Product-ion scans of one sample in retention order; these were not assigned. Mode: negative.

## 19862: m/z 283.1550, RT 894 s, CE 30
{283.1569, 100}, {99.0446, 92}

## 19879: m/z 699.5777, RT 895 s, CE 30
{310.0769, 7}, {281.2485, 100}, {255.2347, 12}, {241.2175, 38}, {164.1746, 7}, {125.8567, 6}, {119.0379, 6}

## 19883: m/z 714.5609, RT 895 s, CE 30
{466.3284, 1}, {452.3149, 9}, {434.3045, 4}, {280.2367, 7}, {279.2330, 100}, {266.2209, 1}, {265.2172, 11}, {253.2171, 2}

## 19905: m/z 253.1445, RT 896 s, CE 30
{253.1453, 22}, {209.1546, 100}

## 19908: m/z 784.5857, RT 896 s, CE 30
{784.5835, 13}, {520.3423, 4}, {494.3168, 2}, {309.2804, 4}, {307.2661, 9}, {306.2359, 2}, {297.2812, 9}, {295.2642, 54},
{293.2494, 2}, {282.2530, 7}, {281.2487, 100}, {281.2088, 4}, {279.2328, 11}, {224.0693, 3}, {168.0432, 6}

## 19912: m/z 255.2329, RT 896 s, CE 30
{255.2326, 100}, {87.0087, 1}

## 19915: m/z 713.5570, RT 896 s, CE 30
{467.3331, 6}, {466.3336, 3}, {453.3201, 9}, {452.3141, 6}, {449.3221, 3}, {435.3060, 4}, {434.3062, 3}, {301.2122, 2},
{281.2421, 4}, {280.2365, 86}, {279.2729, 3}, {279.2330, 100}, {279.2024, 1}, {279.1931, 3}, {267.2332, 3}, {266.2569, 3},
{266.2206, 43}, {265.2531, 4}, {265.2174, 56}, {254.2207, 2}, {253.2180, 2}

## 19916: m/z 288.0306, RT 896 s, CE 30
{243.0161, 1}, {228.9816, 3}, {227.9730, 14}, {203.9735, 11}, {185.9631, 4}, {59.0138, 100}

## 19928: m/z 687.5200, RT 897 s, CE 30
{464.0940, 52}, {403.1628, 41}, {272.2059, 42}, {267.2329, 94}, {239.2022, 100}, {118.8936, 52}

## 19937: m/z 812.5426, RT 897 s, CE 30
{730.5372, 26}, {466.2948, 4}, {403.2610, 9}, {307.2640, 56}, {295.2657, 5}, {282.2537, 8}, {281.2487, 100}, {269.2487, 29},
{222.8781, 2}, {140.0118, 3}, {135.0347, 2}

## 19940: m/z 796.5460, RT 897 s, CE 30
{714.5450, 53}, {577.5781, 22}, {311.2932, 23}, {305.2498, 50}, {279.2317, 93}, {277.2198, 43}, {265.2165, 100}, {100.9336, 17}

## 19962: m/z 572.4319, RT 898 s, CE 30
{572.4329, 100}, {483.9561, 14}, {376.9628, 14}, {119.1000, 12}, {61.9884, 20}

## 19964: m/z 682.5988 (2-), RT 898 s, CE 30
{1053.0516, 35}, {622.5825, 100}, {338.6939, 37}, {240.6858, 27}, {162.0249, 33}

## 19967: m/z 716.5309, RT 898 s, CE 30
{281.2449, 24}, {280.2352, 48}, {279.2334, 31}, {267.2248, 46}, {266.2207, 100}, {265.2174, 96}, {101.9322, 10}, {89.0612, 9}

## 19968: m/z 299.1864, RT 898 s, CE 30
{299.1883, 100}, {243.1467, 31}, {216.1311, 33}, {201.1980, 34}, {191.0695, 33}, {174.0594, 33}, {87.0091, 59}, {59.0139, 98}

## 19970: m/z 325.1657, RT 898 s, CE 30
{281.2478, 100}

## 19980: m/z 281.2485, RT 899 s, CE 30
{281.2486, 100}, {237.1863, 1}

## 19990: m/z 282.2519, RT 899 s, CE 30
{282.2521, 100}, {105.0521, 6}, {55.9100, 6}

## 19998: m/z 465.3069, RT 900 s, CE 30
{405.2829, 18}, {272.0253, 14}, {59.0138, 100}

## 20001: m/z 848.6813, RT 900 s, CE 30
{775.6217, 10}, {774.6214, 100}, {773.6091, 7}, {681.0412, 3}, {297.2714, 6}, {296.2690, 14}, {295.2650, 12}, {281.2497, 4},
{270.2544, 6}, {269.2491, 7}, {169.0467, 6}, {168.0430, 47}

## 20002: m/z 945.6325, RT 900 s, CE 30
{581.3321, 10}, {523.6979, 9}, {434.1122, 9}, {432.6707, 11}, {305.2522, 9}, {226.1728, 9}, {195.0594, 9}, {158.9755, 90},
{131.9819, 9}, {115.0043, 10}, {100.9337, 100}

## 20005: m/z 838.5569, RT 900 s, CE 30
{756.5510, 51}, {426.1792, 14}, {311.2954, 17}, {307.2636, 60}, {295.2652, 74}, {281.2483, 100}, {230.0045, 12}, {112.8447, 13},
{88.9135, 14}

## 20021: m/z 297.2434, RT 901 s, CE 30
{297.2436, 100}, {101.9961, 3}

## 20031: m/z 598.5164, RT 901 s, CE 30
{257.8951, 100}, {151.9342, 99}, {88.2441, 100}

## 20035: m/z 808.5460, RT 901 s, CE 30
{727.5389, 4}, {726.5419, 18}, {588.2301, 4}, {462.3005, 10}, {444.2912, 4}, {297.2864, 3}, {296.1892, 3}, {282.2538, 7},
{281.2485, 100}, {252.2815, 3}, {198.0538, 4}

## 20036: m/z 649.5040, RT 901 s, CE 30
{326.1463, 47}, {266.1641, 49}, {208.9317, 48}, {204.1040, 46}, {164.0547, 56}, {112.9856, 100}

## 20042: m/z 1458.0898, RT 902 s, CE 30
{730.5427, 18}, {726.5426, 14}, {295.2647, 11}, {281.2858, 8}, {281.2488, 100}, {269.2484, 19}, {267.2345, 10}, {246.8944, 6}

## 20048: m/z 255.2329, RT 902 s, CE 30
{255.2325, 100}, {87.0087, 1}

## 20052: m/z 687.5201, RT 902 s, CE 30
{472.4690, 100}, {377.4448, 98}, {160.3467, 94}, {74.9231, 85}

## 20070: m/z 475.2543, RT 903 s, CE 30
{270.8271, 31}, {212.9097, 30}, {99.0451, 40}, {97.0658, 44}, {61.9882, 31}, {59.0139, 100}

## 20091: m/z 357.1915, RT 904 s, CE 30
{357.1890, 61}, {132.0599, 28}, {87.0089, 62}, {59.0139, 100}

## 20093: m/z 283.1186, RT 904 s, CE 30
{283.2643, 100}, {283.1967, 2}, {283.1576, 1}, {282.2529, 3}

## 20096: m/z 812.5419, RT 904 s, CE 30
{797.0018, 7}, {730.5375, 30}, {483.5265, 7}, {308.2687, 19}, {307.2651, 25}, {296.2710, 8}, {295.2657, 20}, {289.8363, 6},
{283.2657, 9}, {281.2486, 100}, {269.2474, 33}, {267.2332, 34}, {242.9105, 6}, {143.0207, 6}, {114.9083, 8}

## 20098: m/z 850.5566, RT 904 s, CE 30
{776.6346, 55}, {775.6332, 13}, {769.5609, 4}, {768.5574, 21}, {648.2079, 4}, {480.3143, 6}, {438.1430, 5}, {325.3116, 7},
{306.2544, 8}, {305.2487, 100}, {283.2651, 42}, {220.9898, 4}, {168.0431, 18}, {148.0125, 4}, {88.9110, 4}

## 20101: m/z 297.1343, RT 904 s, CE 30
{215.0901, 100}

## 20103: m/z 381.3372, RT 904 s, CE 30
{381.3347, 100}, {295.5493, 17}, {252.6079, 18}, {225.1019, 14}, {138.7186, 16}, {51.5666, 16}

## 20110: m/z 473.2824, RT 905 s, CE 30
{473.2818, 100}, {401.9055, 5}, {87.0089, 7}, {59.0138, 35}, {53.0036, 5}

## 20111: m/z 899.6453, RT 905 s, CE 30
{744.6131, 4}, {743.6086, 26}, {336.8843, 4}, {281.2492, 5}, {141.0170, 100}

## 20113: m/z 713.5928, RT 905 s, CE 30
{668.4534, 11}, {279.2343, 33}, {267.2351, 29}, {265.2168, 100}, {253.2191, 22}, {251.2036, 15}, {85.0294, 15}, {84.8903, 11}

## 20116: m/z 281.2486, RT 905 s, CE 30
{281.3301, 1}, {281.2487, 100}, {281.1828, 1}, {281.1406, 1}

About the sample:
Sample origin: Caenorhabditis elegans
Mass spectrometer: Thermo Orbitrap ID-X Tribrid
Preparation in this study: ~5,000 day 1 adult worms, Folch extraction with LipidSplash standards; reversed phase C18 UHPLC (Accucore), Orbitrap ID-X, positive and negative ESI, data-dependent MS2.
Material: whole worms (day 1 adults)
Genotype: wild type
Method: negative mode lipidomics, C18
Time: day 1 adult
Medium: NGM plates with OP50, 51 mM NaCl
Study: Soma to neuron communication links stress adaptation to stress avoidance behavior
